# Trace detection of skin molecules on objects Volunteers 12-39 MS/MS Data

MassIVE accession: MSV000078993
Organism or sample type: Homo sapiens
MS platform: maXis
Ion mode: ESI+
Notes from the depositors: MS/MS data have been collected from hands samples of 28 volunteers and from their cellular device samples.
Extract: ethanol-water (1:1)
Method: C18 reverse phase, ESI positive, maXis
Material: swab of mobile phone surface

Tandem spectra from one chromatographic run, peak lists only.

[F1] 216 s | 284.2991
s over 33%	85.103 / 89.057 / 111.085 / 119.086 / 127.150 / 131.039 / 135.057 / 162.896 / 163.145 / 187.100 / 215.144 / 216.046 / 217.044 / 225.265 / 227.035 / 239.191 / 240.053 / 244.940 / 249.178 / 251.961 / 261.240 / 265.140 / 276.105 / 276.153
m 8 to 33%	258.071 / 267.161

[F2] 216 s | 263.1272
s over 33%	105.035 / 181.054 / 205.129 / 206.148
m 8 to 33%	119.082 / 134.935 / 135.059 / 153.128 / 173.018 / 182.896 / 187.070 / 203.030 / 205.167 / 208.082 / 210.814 / 223.082 / 225.080 / 238.967 / 245.158 / 250.958 / 256.148

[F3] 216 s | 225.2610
s over 33%	85.105 / 90.972 / 142.977 / 150.065 / 156.058 / 161.074 / 181.054 / 182.988 / 184.965 / 197.104 / 203.096 / 216.075
m 8 to 33%	160.980 / 174.095 / 209.157 / 215.062

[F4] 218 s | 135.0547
s over 33%	135.052
m 8 to 33%	123.964 / 124.043

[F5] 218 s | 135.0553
s over 33%	135.053
m 8 to 33%	116.926
w up to 8%	115.967

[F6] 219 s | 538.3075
s over 33%	210.124 / 498.492 / 507.504 / 509.997 / 535.314 / 535.816
m 8 to 33%	173.099 / 176.087 / 177.107 / 183.033 / 219.096 / 232.121 / 299.183 / 325.279 / 328.219 / 329.196 / 343.105 / 363.061 / 413.497 / 433.946 / 446.140 / 495.074 / 498.995 / 512.008 / 519.514 / 519.995 / 521.156 / 527.301

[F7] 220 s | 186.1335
s over 33%	84.957 / 101.986 / 127.087 / 161.999 / 163.116 / 163.872 / 180.025 / 186.131
m 8 to 33%	135.087 / 143.991 / 145.192 / 146.075 / 165.109 / 167.103 / 181.134
w up to 8%	109.047

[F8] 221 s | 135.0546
s over 33%	116.984 / 121.003 / 124.971 / 135.052
m 8 to 33%	117.029

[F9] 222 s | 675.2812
s over 33%	151.036 / 169.045 / 181.049 / 182.050 / 313.097 / 343.093
m 8 to 33%	135.951 / 137.060 / 178.095 / 199.150 / 240.090 / 281.101 / 285.112 / 321.160 / 327.154 / 335.173 / 369.183 / 421.158 / 439.144 / 449.108 / 473.224 / 483.138 / 491.135 / 549.142 / 557.013 / 561.698 / 563.599 / 669.635

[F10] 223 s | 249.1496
s over 33%	147.001 / 155.110 / 183.074 / 208.938 / 231.134 / 238.103 / 240.093

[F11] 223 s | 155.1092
s over 33%	95.082 / 99.101 / 104.010 / 109.055 / 109.101 / 119.088 / 137.098

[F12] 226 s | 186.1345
s over 33%	99.063 / 101.042 / 105.934 / 143.996 / 145.099 / 145.125 / 162.002 / 163.115 / 163.147 / 181.152 / 186.135
m 8 to 33%	101.004 / 127.094 / 129.092 / 142.988 / 181.124 / 184.030

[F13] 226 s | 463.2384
s over 33%	91.033 / 103.073 / 107.051 / 121.065 / 131.047 / 133.063 / 163.041 / 171.075 / 173.060 / 187.108 / 189.126 / 190.128 / 203.030 / 257.110 / 282.159 / 283.170 / 302.073 / 307.169 / 317.117 / 372.173 / 373.175 / 390.136 / 397.195 / 409.212 / 419.284 / 429.204 / 443.682 / 453.770

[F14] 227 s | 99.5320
s over 33%	79.019 / 82.027 / 87.003 / 88.025 / 89.031 / 97.028
m 8 to 33%	88.071

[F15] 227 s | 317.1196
s over 33%	251.100 / 317.116
m 8 to 33%	107.046 / 108.083 / 112.996 / 125.091 / 150.063 / 158.994 / 161.137 / 176.916 / 181.043 / 185.047 / 189.006 / 189.122 / 202.014 / 231.017 / 235.108 / 241.961 / 245.045 / 249.027 / 249.068 / 250.945 / 260.093 / 267.018 / 269.135 / 277.061 / 292.041 / 305.087

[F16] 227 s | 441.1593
s over 33%	89.059 / 130.070 / 166.094 / 201.063 / 222.115 / 301.106 / 317.113 / 332.118 / 339.102 / 394.244 / 438.732 / 439.265 / 441.158
m 8 to 33%	102.070 / 161.096 / 165.099 / 184.092 / 224.093 / 286.094 / 293.201 / 303.083 / 309.168 / 329.232 / 365.201 / 396.260 / 401.124 / 419.121 / 438.886

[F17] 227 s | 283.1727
s over 33%	85.105 / 107.049 / 127.152 / 133.062 / 166.081 / 224.084 / 242.915 / 247.110
m 8 to 33%	108.061 / 111.112 / 113.132 / 139.108 / 155.182 / 169.189 / 170.070 / 184.184 / 185.138 / 189.131 / 211.065 / 218.097 / 235.237 / 239.126 / 241.874 / 260.036 / 263.110 / 279.120 / 281.160
w up to 8%	217.158

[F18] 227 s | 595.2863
s over 33%	97.059 / 107.048 / 123.042 / 133.049 / 153.091 / 173.052 / 184.067 / 187.116 / 189.128 / 250.127 / 256.205 / 265.130 / 283.172 / 307.164 / 321.100 / 332.165 / 349.176 / 351.111 / 362.179 / 362.220 / 397.203 / 416.227 / 470.256 / 477.121 / 527.020 / 549.543 / 562.697 / 593.319

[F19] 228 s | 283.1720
s over 33%	107.050 / 113.132 / 125.066 / 127.146 / 143.074 / 155.182 / 160.101 / 189.124 / 223.124 / 225.250 / 226.173 / 236.125 / 241.105 / 246.205 / 247.164 / 251.068 / 264.147 / 265.140
m 8 to 33%	103.071 / 114.134 / 121.071 / 142.820 / 183.138 / 197.051 / 199.083 / 224.132 / 245.101 / 283.173

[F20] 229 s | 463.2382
s over 33%	283.168 / 307.160 / 349.189
m 8 to 33%	107.050 / 142.091 / 165.091 / 172.908 / 174.063 / 178.111 / 188.107 / 195.065 / 211.001 / 213.121 / 246.136 / 263.117 / 269.110 / 269.203 / 283.071 / 285.129 / 291.124 / 316.912 / 327.089 / 377.181 / 443.217 / 445.216 / 447.031 / 461.146 / 461.265

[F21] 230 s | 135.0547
s over 33%	135.052
m 8 to 33%	108.141

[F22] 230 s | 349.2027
s over 33%	162.100 / 197.053 / 201.112 / 207.082 / 213.156 / 220.039 / 222.183 / 235.130 / 333.211 / 347.179 / 347.306 / 349.197
m 8 to 33%	107.044 / 165.091 / 188.981 / 191.108 / 192.974 / 245.142 / 250.048 / 270.755 / 286.908 / 291.895 / 293.065 / 300.909 / 308.193 / 309.231 / 333.166 / 340.656

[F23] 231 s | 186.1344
s over 33%	163.116 / 186.132
m 8 to 33%	75.025 / 103.037 / 116.975 / 117.982 / 123.119 / 125.984 / 127.096 / 135.941 / 141.050 / 143.989 / 145.103 / 146.103 / 149.098 / 162.009 / 162.039 / 163.941 / 164.115 / 165.065 / 165.083 / 165.112 / 169.119 / 172.832 / 174.089 / 180.022 / 181.121
w up to 8%	182.104

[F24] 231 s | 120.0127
s over 33%	96.993 / 120.012
m 8 to 33%	78.981 / 79.018 / 88.030 / 97.029 / 101.950 / 103.925 / 108.020 / 113.962

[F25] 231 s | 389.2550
s over 33%	389.254
m 8 to 33%	141.090 / 166.081 / 167.033 / 167.075 / 171.107 / 183.098 / 191.086 / 203.089 / 207.131 / 215.088 / 227.131 / 228.130 / 233.082 / 242.038 / 245.135 / 258.061 / 270.156 / 328.150 / 337.109 / 340.091 / 340.902 / 350.039 / 354.110 / 367.195 / 369.129 / 379.126 / 387.242

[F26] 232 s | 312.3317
s over 33%	85.101
m 8 to 33%	96.079 / 97.062 / 97.109 / 99.120 / 103.071 / 107.046 / 113.132 / 114.130 / 123.073 / 127.151 / 141.173 / 147.134 / 151.117 / 155.155 / 156.190 / 161.096 / 198.230 / 209.047 / 211.255 / 223.055 / 240.796 / 253.285 / 256.065 / 279.193 / 288.787 / 293.205 / 303.079

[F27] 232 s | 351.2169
s over 33%	349.191 / 351.215
m 8 to 33%	107.011 / 107.044 / 135.055 / 156.180 / 167.095 / 194.114 / 211.033 / 220.931 / 231.167 / 234.889 / 237.128 / 241.138 / 268.896 / 294.172 / 295.152 / 295.240 / 303.134 / 311.171 / 315.275 / 317.188 / 327.153 / 332.237 / 333.119 / 333.201 / 343.141
w up to 8%	326.082

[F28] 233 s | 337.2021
s over 33%	159.123 / 164.078 / 167.103 / 181.125 / 187.205 / 189.063 / 191.089 / 191.144 / 193.057 / 204.876 / 209.994 / 237.138 / 247.091 / 255.101 / 260.071 / 270.104 / 274.040 / 285.139 / 290.083 / 291.076 / 298.073 / 299.252 / 301.092 / 311.189 / 319.085 / 322.398 / 327.178 / 335.194

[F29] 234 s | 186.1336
s over 33%	143.088 / 144.001 / 145.105 / 163.114 / 181.131
m 8 to 33%	97.993 / 99.065 / 105.037 / 116.967 / 121.069 / 127.087 / 141.951 / 143.995 / 145.019 / 145.125 / 146.108 / 154.057 / 162.004 / 168.920 / 180.984

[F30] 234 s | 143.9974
s over 33%	104.007 / 122.023 / 124.041
m 8 to 33%	84.958 / 117.995 / 121.961 / 131.958 / 143.996
